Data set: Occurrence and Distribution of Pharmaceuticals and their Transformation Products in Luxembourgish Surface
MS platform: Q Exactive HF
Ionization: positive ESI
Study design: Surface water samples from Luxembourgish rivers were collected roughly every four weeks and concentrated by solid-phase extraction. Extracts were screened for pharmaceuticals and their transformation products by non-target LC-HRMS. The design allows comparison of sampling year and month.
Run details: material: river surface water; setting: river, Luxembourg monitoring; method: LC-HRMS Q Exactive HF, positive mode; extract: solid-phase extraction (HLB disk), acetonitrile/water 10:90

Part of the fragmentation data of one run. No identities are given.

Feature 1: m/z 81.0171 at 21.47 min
{81.017, 100}; {65.994, 63}; {64.986, 2}; {64.014, 5}; {63.007, 23}

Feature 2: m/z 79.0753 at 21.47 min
{63.998, 100}; {62.990, 4}; {62.019, 8}; {61.011, 35}

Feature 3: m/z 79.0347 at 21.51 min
{63.998, 100}; {62.990, 4}; {62.019, 8}; {61.011, 35}

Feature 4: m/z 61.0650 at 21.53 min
{61.084, 14}; {61.065, 100}; {61.040, 5}; {61.011, 56}

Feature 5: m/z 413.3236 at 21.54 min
{413.324, 100}; {348.421, 1}; {309.281, 1}; {301.141, 12}; {277.118, 1}; {234.792, 1}; {218.839, 1}; {189.061, 1}; {189.016, 5}; {171.006, 3}; {90.977, 2}

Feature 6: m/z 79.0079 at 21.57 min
{63.998, 100}; {62.990, 3}; {62.019, 8}; {61.011, 34}

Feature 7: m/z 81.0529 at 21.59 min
{81.053, 21}; {65.994, 100}; {64.986, 4}; {64.014, 8}; {63.007, 36}

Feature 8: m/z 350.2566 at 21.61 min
{350.256, 85}; {251.885, 12}; {241.155, 100}; {240.152, 79}; {185.841, 13}

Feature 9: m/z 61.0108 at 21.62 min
{61.084, 15}; {61.065, 100}; {61.040, 5}; {61.011, 65}

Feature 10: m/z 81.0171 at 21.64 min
{81.017, 100}; {65.994, 62}; {64.986, 2}; {64.014, 5}; {63.007, 23}

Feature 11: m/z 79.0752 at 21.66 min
{63.998, 100}; {62.990, 4}; {62.019, 8}; {61.011, 34}

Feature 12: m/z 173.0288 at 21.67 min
{173.029, 24}; {159.013, 100}; {156.998, 6}; {144.998, 9}; {130.982, 10}; {116.966, 6}; {111.044, 3}

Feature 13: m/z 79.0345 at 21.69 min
{63.998, 100}; {62.990, 4}; {62.019, 8}; {61.011, 35}

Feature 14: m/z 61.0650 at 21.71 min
{61.084, 17}; {61.065, 100}; {61.040, 4}; {61.011, 57}

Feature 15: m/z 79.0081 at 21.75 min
{63.998, 100}; {62.990, 3}; {62.019, 8}; {61.011, 34}

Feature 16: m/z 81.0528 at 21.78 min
{81.053, 22}; {65.994, 100}; {64.986, 3}; {64.014, 8}; {63.007, 36}

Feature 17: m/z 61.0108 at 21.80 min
{61.084, 15}; {61.065, 100}; {61.040, 5}; {61.011, 57}

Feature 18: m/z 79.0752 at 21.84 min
{63.998, 100}; {62.990, 4}; {62.019, 8}; {61.011, 35}

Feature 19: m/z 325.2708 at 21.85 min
{325.271, 100}; {280.263, 1}; {247.827, 1}; {221.110, 1}; {208.248, 2}; {122.963, 1}; {91.054, 2}; {86.096, 4}; {78.062, 1}; {62.982, 2}

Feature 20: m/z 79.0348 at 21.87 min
{63.998, 100}; {62.990, 4}; {62.019, 8}; {61.011, 34}

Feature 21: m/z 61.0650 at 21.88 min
{61.084, 18}; {61.065, 100}; {61.040, 4}; {61.011, 71}

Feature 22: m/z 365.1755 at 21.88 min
{365.177, 86}; {342.201, 22}; {307.271, 32}; {297.143, 24}; {278.957, 21}; {203.053, 100}; {185.043, 44}; {153.823, 20}; {126.053, 25}; {90.977, 22}; {82.093, 20}; {68.039, 18}; {68.036, 19}; {62.982, 34}; {55.933, 19}

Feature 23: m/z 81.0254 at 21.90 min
{65.994, 100}; {64.986, 4}; {64.014, 8}; {63.007, 36}

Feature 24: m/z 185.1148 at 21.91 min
{185.115, 100}; {157.101, 14}; {143.086, 6}

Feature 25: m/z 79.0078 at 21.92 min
{63.998, 100}; {62.990, 4}; {62.019, 8}; {61.011, 34}

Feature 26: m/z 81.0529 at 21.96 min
{81.053, 22}; {65.994, 100}; {64.986, 4}; {64.014, 8}; {63.007, 35}

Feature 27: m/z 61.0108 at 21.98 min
{61.084, 19}; {61.065, 100}; {61.040, 4}; {61.011, 54}

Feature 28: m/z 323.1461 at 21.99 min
{323.147, 100}; {294.806, 3}; {241.195, 3}; {136.981, 3}; {123.896, 3}; {122.095, 3}; {113.940, 3}; {62.982, 8}; {55.921, 3}; {53.912, 3}

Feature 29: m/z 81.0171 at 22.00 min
{81.017, 100}; {65.994, 61}; {64.986, 2}; {64.014, 5}; {63.007, 21}

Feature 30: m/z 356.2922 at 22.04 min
{356.287, 100}; {286.011, 6}; {224.901, 5}; {152.089, 6}; {129.044, 5}; {117.884, 6}; {91.057, 14}; {64.955, 5}

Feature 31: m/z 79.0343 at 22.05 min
{63.998, 100}; {62.990, 4}; {62.019, 8}; {61.011, 34}

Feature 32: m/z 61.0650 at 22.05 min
{61.084, 20}; {61.065, 100}; {61.040, 5}; {61.011, 71}

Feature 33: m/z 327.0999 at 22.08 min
{327.101, 100}; {322.091, 1}; {255.157, 1}; {242.955, 3}; {215.071, 2}; {208.198, 4}; {198.965, 3}; {109.101, 2}; {89.060, 5}; {83.100, 1}; {67.054, 2}; {62.982, 3}; {57.070, 2}

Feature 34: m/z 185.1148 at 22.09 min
{185.115, 100}; {157.102, 9}; {143.086, 7}; {101.949, 4}

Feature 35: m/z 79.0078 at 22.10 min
{63.998, 100}; {62.990, 4}; {62.019, 9}; {61.011, 33}

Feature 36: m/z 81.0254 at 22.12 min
{65.994, 100}; {64.986, 4}; {64.014, 9}; {63.007, 36}

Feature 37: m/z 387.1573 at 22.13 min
{387.158, 100}; {373.952, 1}; {355.070, 1}; {334.252, 1}; {315.177, 1}; {312.114, 1}; {285.010, 2}; {284.901, 1}; {207.092, 1}; {157.998, 1}; {127.937, 1}; {62.982, 1}

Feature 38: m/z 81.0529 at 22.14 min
{81.053, 17}; {65.994, 100}; {64.986, 4}; {64.014, 9}; {63.007, 36}

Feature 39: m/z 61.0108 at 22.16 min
{61.084, 20}; {61.065, 100}; {61.040, 4}; {61.011, 88}; {59.967, 1}

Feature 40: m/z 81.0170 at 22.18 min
{81.017, 100}; {65.994, 60}; {64.986, 2}; {64.014, 5}; {63.007, 21}

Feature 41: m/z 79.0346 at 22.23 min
{63.998, 100}; {62.990, 3}; {62.019, 8}; {61.011, 33}

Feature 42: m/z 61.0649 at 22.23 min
{61.084, 20}; {61.065, 100}; {61.040, 4}; {61.011, 70}

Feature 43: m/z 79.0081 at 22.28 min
{63.998, 100}; {62.990, 4}; {62.019, 9}; {61.011, 35}

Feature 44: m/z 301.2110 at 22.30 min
{301.213, 100}; {189.017, 2}; {188.914, 3}; {62.982, 3}; {50.966, 2}

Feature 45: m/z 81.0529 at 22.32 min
{81.053, 24}; {65.994, 100}; {64.986, 3}; {64.014, 8}; {63.007, 35}

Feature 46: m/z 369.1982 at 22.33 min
{327.079, 5}; {324.326, 2}; {301.212, 100}; {147.117, 3}; {135.117, 2}; {109.101, 2}; {107.050, 2}; {95.086, 3}; {90.977, 23}

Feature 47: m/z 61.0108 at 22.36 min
{61.084, 19}; {61.065, 100}; {61.040, 4}; {61.011, 62}

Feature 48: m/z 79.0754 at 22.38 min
{63.998, 100}; {62.990, 4}; {62.019, 8}; {61.011, 34}

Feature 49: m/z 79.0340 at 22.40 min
{63.998, 100}; {62.990, 4}; {62.019, 9}; {61.011, 34}

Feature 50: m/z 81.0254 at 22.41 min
{65.994, 100}; {64.986, 3}; {64.014, 8}; {63.007, 35}

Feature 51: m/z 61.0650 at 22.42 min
{61.084, 20}; {61.065, 100}; {61.040, 4}; {61.011, 68}

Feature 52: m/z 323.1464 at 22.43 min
{323.147, 100}; {315.772, 5}; {236.044, 3}; {177.982, 4}; {171.843, 4}; {150.939, 3}; {112.986, 3}; {108.929, 5}; {62.982, 6}

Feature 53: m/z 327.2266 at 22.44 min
{327.227, 100}; {309.147, 2}; {303.232, 1}; {291.988, 1}; {133.086, 2}; {109.101, 2}; {96.024, 1}; {95.067, 1}; {89.060, 3}; {79.940, 1}; {67.054, 3}; {62.982, 3}

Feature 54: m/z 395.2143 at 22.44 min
{395.218, 8}; {327.227, 100}; {327.100, 67}; {327.078, 3}; {90.977, 10}

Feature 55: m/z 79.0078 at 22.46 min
{63.998, 100}; {62.990, 3}; {62.019, 9}; {61.011, 34}

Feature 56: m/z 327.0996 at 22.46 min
{327.100, 100}; {323.186, 1}; {255.157, 1}; {219.131, 1}; {197.074, 1}; {156.103, 1}; {133.086, 2}; {89.060, 3}; {67.054, 2}; {62.982, 2}; {57.070, 1}

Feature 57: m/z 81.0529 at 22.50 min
{81.053, 22}; {65.994, 100}; {64.986, 4}; {64.014, 8}; {63.007, 36}

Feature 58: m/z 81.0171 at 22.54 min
{81.017, 100}; {65.994, 61}; {64.986, 2}; {64.014, 5}; {63.007, 22}

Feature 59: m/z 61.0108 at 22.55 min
{61.084, 22}; {61.065, 100}; {61.040, 5}; {61.011, 70}

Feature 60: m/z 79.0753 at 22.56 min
{63.998, 100}; {62.990, 4}; {62.019, 9}; {61.011, 34}
